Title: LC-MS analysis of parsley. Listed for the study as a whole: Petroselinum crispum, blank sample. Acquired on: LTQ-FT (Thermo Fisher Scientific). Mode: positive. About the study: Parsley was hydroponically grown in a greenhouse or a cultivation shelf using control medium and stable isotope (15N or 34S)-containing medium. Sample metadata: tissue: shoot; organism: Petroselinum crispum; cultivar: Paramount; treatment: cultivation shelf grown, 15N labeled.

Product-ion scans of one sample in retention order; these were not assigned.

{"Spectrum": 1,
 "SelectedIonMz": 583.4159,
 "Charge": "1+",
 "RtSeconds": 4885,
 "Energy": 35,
 "mz": [221.1953, 235.2777, 287.2506, 364.2515, 373.3599, 377.3116, 385.3864, 399.3779, 425.4268, 477.5403, 491.4052, 564.3996, 565.4915],
 "intensity": [74, 34, 37, 41, 30, 42, 45, 40, 82, 50, 999, 42, 259]}

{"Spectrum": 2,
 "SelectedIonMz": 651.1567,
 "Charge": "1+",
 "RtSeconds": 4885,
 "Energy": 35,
 "mz": [271.0421, 272.1643, 433.2092, 519.1366, 520.1295, 565.2600, 566.2954, 633.5268, 634.4190],
 "intensity": [999, 432, 37, 553, 511, 42, 38, 94, 31]}

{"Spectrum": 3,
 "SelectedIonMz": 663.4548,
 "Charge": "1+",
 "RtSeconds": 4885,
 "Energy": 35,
 "mz": [495.4296, 551.3230, 552.3981, 607.3977, 608.4592, 645.8162],
 "intensity": [37, 381, 365, 999, 840, 43]}

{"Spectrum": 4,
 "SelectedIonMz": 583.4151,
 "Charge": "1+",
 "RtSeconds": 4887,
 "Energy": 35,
 "mz": [221.0976, 247.2337, 364.4017, 375.4630, 385.4422, 399.3442, 425.4218, 477.4524, 491.4280, 547.3506, 564.9179, 565.5192],
 "intensity": [97, 36, 42, 32, 38, 38, 119, 61, 999, 42, 89, 158]}

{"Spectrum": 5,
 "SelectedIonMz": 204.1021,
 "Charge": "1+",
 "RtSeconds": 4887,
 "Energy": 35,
 "mz": [147.0841, 163.0385, 174.0255, 188.1074, 188.9819],
 "intensity": [37, 45, 37, 92, 999]}

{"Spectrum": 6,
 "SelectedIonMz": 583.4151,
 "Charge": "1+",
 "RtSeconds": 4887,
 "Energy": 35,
 "mz": [175.1766, 207.1983, 209.1720, 221.2142, 247.1935, 364.3354, 375.4207, 377.4116, 385.3754, 399.2830, 425.4943, 477.3967, 491.4259, 492.5482, 547.4803, 565.4599, 566.5500],
 "intensity": [31, 37, 47, 164, 44, 39, 43, 60, 66, 52, 124, 67, 999, 318, 40, 267, 128]}

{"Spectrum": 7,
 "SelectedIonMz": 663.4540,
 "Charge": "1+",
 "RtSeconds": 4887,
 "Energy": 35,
 "mz": [495.3403, 496.3508, 551.3388, 552.2513, 607.3577, 608.3719, 646.4575],
 "intensity": [34, 49, 324, 481, 810, 999, 40]}

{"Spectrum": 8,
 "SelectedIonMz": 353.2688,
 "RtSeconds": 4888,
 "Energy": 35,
 "mz": [163.1375, 177.1925, 243.2835, 261.2344, 279.3041, 317.2472, 335.2776, 336.2763],
 "intensity": [51, 60, 289, 999, 75, 35, 390, 33]}

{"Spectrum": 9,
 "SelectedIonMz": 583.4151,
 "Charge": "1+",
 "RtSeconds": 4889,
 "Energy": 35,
 "mz": [207.0550, 209.2253, 221.1069, 364.4387, 377.4301, 385.3691, 399.3293, 425.4257, 477.4594, 491.4260, 565.5352],
 "intensity": [33, 33, 145, 38, 46, 42, 56, 125, 48, 999, 185]}

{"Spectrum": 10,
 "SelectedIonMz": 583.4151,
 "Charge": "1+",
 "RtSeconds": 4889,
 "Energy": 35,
 "mz": [209.2205, 221.0851, 247.1337, 249.2951, 364.3174, 375.3311, 377.3913, 385.4538, 399.3735, 425.4440, 477.4131, 491.4302, 492.5250, 509.5302, 547.4005, 565.4955, 566.5052],
 "intensity": [43, 176, 32, 31, 31, 51, 86, 57, 50, 112, 63, 999, 185, 41, 53, 242, 96]}

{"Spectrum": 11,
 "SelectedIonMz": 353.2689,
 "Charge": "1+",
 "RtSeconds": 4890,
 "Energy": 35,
 "mz": [123.0051, 149.1132, 163.1149, 173.0781, 177.0980, 243.2731, 261.2314, 263.3058, 279.3091, 317.3156, 335.2604],
 "intensity": [30, 31, 54, 56, 39, 348, 999, 70, 98, 39, 402]}

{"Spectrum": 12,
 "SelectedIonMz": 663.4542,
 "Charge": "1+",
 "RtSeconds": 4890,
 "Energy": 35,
 "mz": [495.3264, 496.4124, 551.3640, 552.3943, 607.3929, 608.4257],
 "intensity": [38, 32, 457, 332, 999, 837]}

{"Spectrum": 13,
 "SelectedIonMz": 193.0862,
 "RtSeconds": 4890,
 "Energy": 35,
 "mz": [105.0119, 106.9077, 133.0886, 135.0038, 136.9209, 139.0002, 147.0865, 150.9313, 152.0538, 161.0061, 162.9220, 164.9748, 175.0065],
 "intensity": [48, 41, 49, 195, 37, 47, 34, 77, 41, 292, 999, 627, 51]}

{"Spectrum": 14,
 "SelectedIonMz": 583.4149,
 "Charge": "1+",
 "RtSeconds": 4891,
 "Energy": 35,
 "mz": [207.1516, 221.1061, 247.1058, 364.3165, 375.3876, 377.3695, 385.3098, 399.3837, 425.3835, 477.4492, 491.4305, 492.4705, 547.4863, 565.4747, 566.5050],
 "intensity": [35, 153, 32, 31, 34, 74, 42, 50, 119, 59, 999, 69, 43, 247, 56]}

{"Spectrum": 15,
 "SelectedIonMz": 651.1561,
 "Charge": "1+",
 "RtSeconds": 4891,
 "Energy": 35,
 "mz": [271.0785, 433.0723, 475.2097, 519.1447, 565.1544],
 "intensity": [999, 53, 31, 645, 71]}

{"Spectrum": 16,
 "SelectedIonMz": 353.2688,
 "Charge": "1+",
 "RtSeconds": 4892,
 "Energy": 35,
 "mz": [123.0547, 149.0953, 163.1021, 187.1797, 243.2432, 261.2084, 263.2710, 279.1827, 317.3354, 335.3538],
 "intensity": [34, 39, 50, 40, 298, 999, 74, 103, 36, 330]}

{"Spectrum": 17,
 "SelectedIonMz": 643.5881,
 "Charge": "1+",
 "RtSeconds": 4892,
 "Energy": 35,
 "mz": [207.1778, 389.3286, 392.3598, 406.0411, 415.1151, 437.6718, 448.0242, 453.2393, 471.4974, 501.5682, 565.4558, 567.1775, 583.5262, 585.4670, 599.3401, 607.4966, 608.2270, 611.2767, 613.6045, 615.3331, 625.4083, 626.4617],
 "intensity": [62, 77, 87, 72, 131, 62, 86, 67, 114, 92, 110, 252, 97, 67, 143, 143, 62, 111, 67, 67, 999, 123]}

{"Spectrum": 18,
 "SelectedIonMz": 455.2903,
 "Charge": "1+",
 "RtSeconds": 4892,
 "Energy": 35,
 "mz": [205.0491, 247.0796, 251.1691, 291.1644, 297.0470, 309.0340, 328.3387, 329.3305, 340.9137, 348.4267, 349.4034, 384.3329, 394.1000, 402.1735, 409.2981, 413.9008, 421.1393, 435.3756, 436.7442, 437.3957, 438.3252, 446.1044],
 "intensity": [144, 133, 98, 133, 121, 121, 146, 293, 98, 122, 247, 110, 145, 133, 235, 214, 110, 156, 274, 999, 567, 202]}

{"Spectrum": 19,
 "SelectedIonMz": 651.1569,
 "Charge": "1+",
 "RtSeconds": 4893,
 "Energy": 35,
 "mz": [271.0652, 433.1951, 475.1118, 519.1662, 565.1968],
 "intensity": [999, 46, 35, 649, 68]}

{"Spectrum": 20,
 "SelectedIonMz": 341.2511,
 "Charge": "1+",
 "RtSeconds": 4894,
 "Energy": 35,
 "mz": [120.9635, 135.0300, 247.3098, 323.2735],
 "intensity": [32, 47, 41, 999]}

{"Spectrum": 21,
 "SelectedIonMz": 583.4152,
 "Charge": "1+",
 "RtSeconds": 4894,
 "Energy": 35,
 "mz": [209.1394, 221.1097, 222.1526, 365.4046, 377.3963, 378.3640, 386.4431, 400.3818, 426.4205, 444.4019, 478.4854, 491.4271, 492.4570, 493.5684, 510.4291, 528.4725, 548.5513, 566.5230, 567.5226],
 "intensity": [35, 125, 74, 36, 42, 66, 31, 36, 99, 33, 64, 223, 999, 51, 47, 30, 42, 321, 62]}

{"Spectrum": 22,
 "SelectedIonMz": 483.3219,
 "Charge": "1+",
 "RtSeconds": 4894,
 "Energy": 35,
 "mz": [185.0364, 465.3925],
 "intensity": [364, 999]}

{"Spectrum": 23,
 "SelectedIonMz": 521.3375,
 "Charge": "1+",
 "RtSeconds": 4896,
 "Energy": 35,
 "mz": [185.0057, 503.3685],
 "intensity": [999, 772]}

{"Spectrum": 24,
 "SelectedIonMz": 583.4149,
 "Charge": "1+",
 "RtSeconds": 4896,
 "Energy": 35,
 "mz": [207.2552, 209.1766, 221.1664, 222.1754, 376.3281, 377.3727, 378.3701, 386.3674, 426.4168, 431.3779, 444.4967, 478.5247, 491.5889, 492.4695, 493.5709, 510.4827, 548.4438, 566.4700, 567.4975],
 "intensity": [34, 33, 154, 83, 49, 45, 72, 45, 118, 33, 32, 82, 336, 999, 31, 48, 52, 425, 79]}

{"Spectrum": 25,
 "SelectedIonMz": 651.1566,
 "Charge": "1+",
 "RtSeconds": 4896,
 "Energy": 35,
 "mz": [271.0543, 433.1854, 475.2217, 519.1354, 565.2198, 632.7012],
 "intensity": [999, 49, 31, 692, 81, 35]}

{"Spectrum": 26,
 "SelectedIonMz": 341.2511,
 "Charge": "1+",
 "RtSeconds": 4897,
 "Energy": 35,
 "mz": [121.0611, 135.0670, 247.2435, 323.2606],
 "intensity": [31, 44, 42, 999]}

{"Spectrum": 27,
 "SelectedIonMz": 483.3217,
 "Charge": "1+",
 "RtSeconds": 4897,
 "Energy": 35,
 "mz": [184.9496, 465.4718],
 "intensity": [360, 999]}

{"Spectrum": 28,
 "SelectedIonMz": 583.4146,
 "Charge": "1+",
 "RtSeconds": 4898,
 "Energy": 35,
 "mz": [207.0764, 209.2477, 221.1394, 222.2319, 376.4308, 377.3999, 378.3082, 385.3842, 386.3871, 391.3965, 400.3916, 425.4382, 426.4168, 430.4690, 431.4036, 478.4595, 492.4715, 510.4560, 528.4867, 548.4454, 566.4775, 567.5237],
 "intensity": [34, 36, 160, 91, 53, 40, 80, 31, 40, 36, 53, 52, 112, 33, 33, 75, 999, 40, 34, 62, 435, 92]}

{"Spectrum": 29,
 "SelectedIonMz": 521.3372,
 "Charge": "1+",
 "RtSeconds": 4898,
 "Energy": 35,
 "mz": [185.0733, 503.3752],
 "intensity": [999, 848]}

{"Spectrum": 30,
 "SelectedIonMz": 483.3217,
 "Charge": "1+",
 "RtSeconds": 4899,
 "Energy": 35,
 "mz": [185.0409, 465.3694],
 "intensity": [377, 999]}

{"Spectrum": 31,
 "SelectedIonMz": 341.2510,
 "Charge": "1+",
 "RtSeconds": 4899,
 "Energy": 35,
 "mz": [121.0572, 135.0647, 161.0641, 247.2802, 323.2686],
 "intensity": [37, 40, 30, 50, 999]}

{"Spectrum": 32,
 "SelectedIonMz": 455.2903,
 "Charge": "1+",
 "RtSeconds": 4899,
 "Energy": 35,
 "mz": [202.9776, 211.2654, 217.0489, 257.0927, 309.1935, 313.2536, 357.3778, 377.6754, 378.6588, 398.7928, 401.2222, 409.2892, 427.4914, 437.1631, 437.8093, 440.3268],
 "intensity": [50, 64, 71, 85, 85, 999, 84, 57, 50, 64, 159, 64, 92, 712, 56, 72]}

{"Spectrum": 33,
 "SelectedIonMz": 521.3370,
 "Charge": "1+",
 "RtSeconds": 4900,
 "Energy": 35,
 "mz": [184.9397, 503.3939],
 "intensity": [999, 765]}

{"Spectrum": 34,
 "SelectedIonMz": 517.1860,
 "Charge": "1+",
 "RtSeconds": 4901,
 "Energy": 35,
 "mz": [175.2275, 205.1077, 271.3362, 304.1903, 317.1910, 323.2802, 326.2605, 337.4102, 347.2805, 382.4588, 390.3602, 431.4871, 435.8286, 445.0165, 450.3950, 452.1181, 471.5071, 485.4805, 498.9513, 501.3987, 513.2281, 514.2872],
 "intensity": [158, 124, 376, 206, 176, 593, 116, 115, 158, 348, 115, 273, 115, 140, 179, 217, 305, 215, 999, 220, 116, 124]}

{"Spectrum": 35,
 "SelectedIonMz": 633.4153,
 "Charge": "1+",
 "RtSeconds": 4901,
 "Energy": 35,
 "mz": [203.1286, 221.2154, 223.1160, 234.1804, 237.0590, 271.0746, 312.1921, 380.2976, 442.3549, 455.4895, 463.3455, 508.6130, 556.6480, 569.3857, 573.4689, 587.7547, 597.3641, 598.5153, 599.5823, 600.5353, 615.2838, 616.5537],
 "intensity": [34, 137, 39, 59, 39, 39, 35, 81, 50, 56, 34, 64, 40, 34, 44, 37, 41, 42, 227, 999, 240, 207]}

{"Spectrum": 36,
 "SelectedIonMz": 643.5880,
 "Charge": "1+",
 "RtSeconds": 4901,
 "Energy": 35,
 "mz": [298.2784, 317.2450, 329.0185, 393.3544, 425.4080, 445.4370, 451.3948, 464.8356, 475.3110, 495.4609, 520.8116, 545.4754, 566.3744, 581.8680, 583.4903, 584.2397, 615.2300, 616.3060, 620.3909, 625.5292, 633.9096, 635.1127],
 "intensity": [146, 433, 344, 241, 205, 212, 209, 191, 147, 178, 197, 318, 163, 128, 382, 242, 170, 171, 562, 999, 247, 477]}

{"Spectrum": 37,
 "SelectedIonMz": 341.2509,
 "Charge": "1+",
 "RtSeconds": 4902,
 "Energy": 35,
 "mz": [247.3123, 307.3499, 314.3666, 325.2665],
 "intensity": [30, 77, 36, 999]}

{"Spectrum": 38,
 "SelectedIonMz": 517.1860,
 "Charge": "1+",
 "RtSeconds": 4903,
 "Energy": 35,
 "mz": [188.9590, 205.8883, 213.2245, 239.2841, 291.2790, 292.2944, 298.1310, 301.0698, 305.2512, 323.2436, 354.9553, 386.2404, 457.4864, 459.5323, 467.3995, 472.4647, 473.5538, 481.5563, 483.4582, 485.4561, 499.3246, 501.9809],
 "intensity": [175, 109, 327, 109, 379, 165, 228, 225, 100, 999, 119, 119, 177, 167, 119, 196, 153, 250, 148, 164, 395, 110]}

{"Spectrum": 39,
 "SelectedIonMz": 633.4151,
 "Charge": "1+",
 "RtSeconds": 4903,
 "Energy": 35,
 "mz": [221.2385, 289.2429, 367.2729, 391.3145, 442.4373, 455.3635, 508.5897, 534.5258, 541.4830, 556.4229, 573.5135, 582.5550, 588.1613, 598.4431, 599.7212, 600.4792, 615.4227, 616.4413],
 "intensity": [139, 50, 42, 43, 92, 73, 38, 32, 33, 100, 67, 48, 32, 44, 235, 999, 224, 151]}

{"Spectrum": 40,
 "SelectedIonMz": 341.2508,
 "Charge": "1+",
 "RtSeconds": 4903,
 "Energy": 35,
 "mz": [307.3122, 314.3607, 325.2739],
 "intensity": [71, 38, 999]}

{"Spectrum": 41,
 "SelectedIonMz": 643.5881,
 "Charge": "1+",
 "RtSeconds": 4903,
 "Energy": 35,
 "mz": [214.2281, 239.0435, 327.0693, 371.7896, 392.8968, 437.3900, 450.1277, 474.5466, 549.1213, 568.3155, 577.3758, 583.0118, 583.6357, 600.2088, 607.3659, 616.3799, 619.8705, 623.3742, 625.3813, 626.1900, 628.6236, 634.7859],
 "intensity": [111, 79, 67, 86, 73, 92, 117, 69, 93, 82, 104, 124, 137, 73, 134, 92, 229, 75, 999, 158, 105, 145]}

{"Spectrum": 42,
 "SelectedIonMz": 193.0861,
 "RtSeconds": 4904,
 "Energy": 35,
 "mz": [104.9691, 107.0353, 133.0314, 135.0253, 136.9127, 139.0741, 146.9699, 150.9798, 152.0830, 160.9864, 162.1332, 162.9899, 164.9545, 175.0632],
 "intensity": [57, 46, 57, 226, 38, 60, 35, 82, 37, 315, 63, 999, 643, 51]}

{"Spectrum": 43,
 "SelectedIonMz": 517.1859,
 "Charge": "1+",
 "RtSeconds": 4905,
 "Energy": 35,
 "mz": [161.0168, 198.9196, 205.9612, 265.1365, 270.9896, 291.1434, 303.3036, 323.2534, 329.1597, 336.0485, 351.9922, 383.1398, 390.3544, 445.4730, 474.5218, 480.6967, 489.4826, 495.7834, 498.5412, 499.5455, 500.2750, 501.9466],
 "intensity": [92, 48, 47, 41, 144, 370, 54, 999, 131, 44, 124, 51, 50, 81, 47, 47, 44, 41, 132, 70, 40, 38]}

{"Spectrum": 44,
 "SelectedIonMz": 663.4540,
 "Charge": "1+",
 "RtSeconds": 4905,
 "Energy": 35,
 "mz": [495.3022, 551.3176, 607.4059],
 "intensity": [55, 463, 999]}

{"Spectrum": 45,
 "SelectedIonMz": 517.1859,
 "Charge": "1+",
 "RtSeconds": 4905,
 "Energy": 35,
 "mz": [211.9717, 223.0686, 283.8982, 292.1337, 324.3816, 328.9774, 341.1967, 344.0605, 354.4068, 435.3168, 437.6812, 439.4187, 446.8279, 457.1977, 459.9138, 462.9404, 471.6590, 481.6580, 499.4905, 500.3709, 503.0040, 509.4111],
 "intensity": [160, 113, 136, 333, 999, 197, 128, 166, 113, 128, 198, 128, 136, 113, 225, 135, 152, 160, 325, 739, 136, 212]}

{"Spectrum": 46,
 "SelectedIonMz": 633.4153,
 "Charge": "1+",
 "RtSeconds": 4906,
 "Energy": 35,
 "mz": [221.1893, 442.4317, 541.3087, 599.6011, 600.5283, 601.4069, 615.3294, 616.4725],
 "intensity": [98, 39, 32, 85, 999, 32, 173, 108]}

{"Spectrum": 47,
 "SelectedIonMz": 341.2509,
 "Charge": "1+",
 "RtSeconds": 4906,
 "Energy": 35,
 "mz": [307.2896, 314.3687, 325.2846],
 "intensity": [72, 46, 999]}

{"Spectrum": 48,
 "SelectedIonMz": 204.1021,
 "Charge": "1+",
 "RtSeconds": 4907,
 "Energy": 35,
 "mz": [147.0508, 163.0671, 173.9788, 188.2204, 189.0376],
 "intensity": [41, 54, 43, 107, 999]}

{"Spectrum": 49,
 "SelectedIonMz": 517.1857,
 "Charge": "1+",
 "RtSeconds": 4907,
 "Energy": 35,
 "mz": [263.3021, 288.1089, 291.3268, 292.1281, 298.3686, 313.2726, 323.1063, 324.2953, 329.1483, 335.1887, 356.3032, 366.1280, 432.6875, 437.2665, 437.9198, 449.4005, 456.3932, 471.3325, 473.6842, 499.4597, 500.5964, 509.6070],
 "intensity": [83, 76, 130, 269, 129, 108, 753, 999, 101, 76, 109, 89, 88, 83, 103, 83, 96, 83, 96, 800, 402, 361]}

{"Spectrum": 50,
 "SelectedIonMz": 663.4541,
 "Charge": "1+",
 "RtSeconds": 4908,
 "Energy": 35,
 "mz": [495.2831, 551.3858, 607.4166],
 "intensity": [59, 455, 999]}

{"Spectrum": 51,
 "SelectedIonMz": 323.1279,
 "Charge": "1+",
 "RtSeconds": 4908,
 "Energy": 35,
 "mz": [133.0400, 137.0403, 160.9966, 199.1314, 259.0619, 263.2017, 291.0931, 292.2601, 295.1115, 305.3552, 308.1227],
 "intensity": [31, 72, 852, 152, 92, 63, 999, 31, 115, 44, 35]}

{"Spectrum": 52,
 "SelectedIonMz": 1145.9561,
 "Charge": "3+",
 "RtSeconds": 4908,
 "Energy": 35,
 "mz": [472.9821, 827.1726, 827.9675, 876.8755, 969.6123, 993.3828, 1005.4836, 1054.6017, 1062.0011, 1062.8716, 1118.9126, 1134.7202, 1193.0248, 1193.7842, 1222.2090, 1296.2748, 1313.3838, 1378.5392, 1422.3766, 1455.1229, 1455.8068, 1473.6322],
 "intensity": [138, 206, 112, 202, 113, 174, 521, 200, 395, 118, 144, 128, 130, 163, 813, 999, 167, 138, 461, 103, 125, 669]}

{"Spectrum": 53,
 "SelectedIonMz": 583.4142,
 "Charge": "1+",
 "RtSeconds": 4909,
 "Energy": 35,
 "mz": [209.2448, 221.1912, 364.4120, 375.3367, 377.3953, 385.4282, 399.4114, 425.4169, 477.4696, 491.4371, 547.5620, 565.4845],
 "intensity": [32, 137, 31, 33, 45, 43, 48, 110, 48, 999, 31, 181]}

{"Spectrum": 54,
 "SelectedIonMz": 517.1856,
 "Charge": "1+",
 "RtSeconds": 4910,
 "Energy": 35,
 "mz": [207.1973, 223.9204, 272.2366, 292.1141, 322.8367, 323.7310, 324.3428, 347.6600, 385.1987, 386.0374, 394.3363, 440.3043, 456.2592, 458.1397, 468.6751, 472.2917, 473.4583, 474.5590, 477.1255, 485.4504, 499.4246, 500.4293],
 "intensity": [116, 90, 225, 509, 205, 272, 999, 176, 122, 179, 96, 144, 123, 95, 97, 163, 110, 212, 110, 96, 474, 510]}

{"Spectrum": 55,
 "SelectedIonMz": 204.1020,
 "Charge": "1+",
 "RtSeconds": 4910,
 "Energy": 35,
 "mz": [147.0147, 163.0220, 174.0373, 176.0985, 188.2269, 189.0286],
 "intensity": [48, 57, 36, 32, 111, 999]}

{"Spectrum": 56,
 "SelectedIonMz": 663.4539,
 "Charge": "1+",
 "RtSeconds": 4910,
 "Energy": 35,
 "mz": [495.3886, 551.3301, 607.3431],
 "intensity": [50, 483, 999]}

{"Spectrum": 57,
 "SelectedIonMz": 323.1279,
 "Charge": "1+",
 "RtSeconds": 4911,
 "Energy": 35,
 "mz": [133.0107, 137.0276, 160.9638, 199.0125, 259.1620, 263.1954, 291.1117, 295.2094, 305.1834, 308.2080],
 "intensity": [36, 77, 873, 152, 79, 53, 999, 91, 56, 36]}

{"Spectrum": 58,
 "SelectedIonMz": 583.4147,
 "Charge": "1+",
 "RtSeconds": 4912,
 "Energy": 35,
 "mz": [221.1422, 375.4428, 377.3677, 385.4105, 399.4365, 425.4592, 477.4970, 491.4264, 565.5021],
 "intensity": [143, 30, 55, 48, 49, 113, 49, 999, 177]}

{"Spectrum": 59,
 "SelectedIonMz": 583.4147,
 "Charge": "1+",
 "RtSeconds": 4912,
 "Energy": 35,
 "mz": [209.1802, 221.0950, 247.1751, 364.3753, 375.4321, 377.3338, 385.3330, 399.3848, 425.4247, 477.4370, 491.4299, 492.4962, 509.4632, 547.4576, 565.5174, 566.6058],
 "intensity": [32, 162, 33, 35, 35, 69, 41, 47, 116, 65, 999, 54, 31, 37, 240, 65]}

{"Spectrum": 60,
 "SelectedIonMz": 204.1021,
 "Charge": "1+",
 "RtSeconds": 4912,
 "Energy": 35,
 "mz": [147.0165, 163.0661, 174.0566, 188.1151, 188.9821, 204.1012],
 "intensity": [34, 41, 36, 95, 999, 65]}
